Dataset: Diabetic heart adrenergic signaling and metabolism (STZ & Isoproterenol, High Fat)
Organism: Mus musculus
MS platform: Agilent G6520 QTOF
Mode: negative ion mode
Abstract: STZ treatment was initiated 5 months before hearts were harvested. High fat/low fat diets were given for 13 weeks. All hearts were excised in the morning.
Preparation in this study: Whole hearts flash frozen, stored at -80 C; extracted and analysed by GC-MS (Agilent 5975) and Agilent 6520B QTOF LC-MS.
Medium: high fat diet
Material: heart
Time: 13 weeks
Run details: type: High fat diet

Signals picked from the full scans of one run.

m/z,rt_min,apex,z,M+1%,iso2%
354.834,20.91,1.3e3,-,-,-
276.873,20.91,1.2e3,-,-,-
196.905,20.91,1.2e3,-,-,-
260.901,20.91,1.1e3,-,-,-
133.002,20.92,8.6e2,-,-,-
262.992,20.97,3.4e3,-,-,-
384.947,20.97,9.6e2,-,-,-
354.836,20.99,9.4e2,-,-,-
358.084,20.99,9.2e2,-,-,-
358.079,21.01,9.1e2,-,-,-
332.855,21.02,8.2e2,-,-,-
136.930,21.06,1.9e3,-,-,-
214.907,21.06,1.4e3,-,-,-
156.931,21.07,1.1e3,-,-,-
116.941,21.07,8.1e2,-,-,-
236.898,21.09,9.9e2,-,-,-
332.848,21.12,9.6e2,-,-,-
487.263,21.14,1.2e3,-,-,-
112.930,21.14,1.0e3,-,-,-
198.939,21.16,1.6e3,-,-,-
196.897,21.16,1.6e3,-,-,-
338.877,21.16,1.0e3,-,-,-
156.934,21.19,1.1e3,-,-,-
287.898,21.21,1.2e3,-,-,-
138.931,21.21,1.0e3,-,-,-
208.923,21.22,4.3e3,-,-,-
396.848,21.22,1.3e3,-,-,-
170.821,21.24,8.3e2,-,-,-
288.898,21.27,3.6e3,-,-,-
310.887,21.27,2.1e3,-,-,-
364.872,21.27,2.0e3,-,-,-
214.904,21.27,1.9e3,-,-,-
155.936,21.27,1.0e3,-,-,-
233.912,21.29,3.6e3,-,-,-
292.877,21.31,3.1e3,-,-,-
210.919,21.31,2.1e3,-,-,-
476.074,21.31,1.9e3,1,26,-
461.253,21.31,1.3e3,-,-,-
259.911,21.31,1.1e3,-,-,-
335.885,21.32,8.1e2,-,-,-
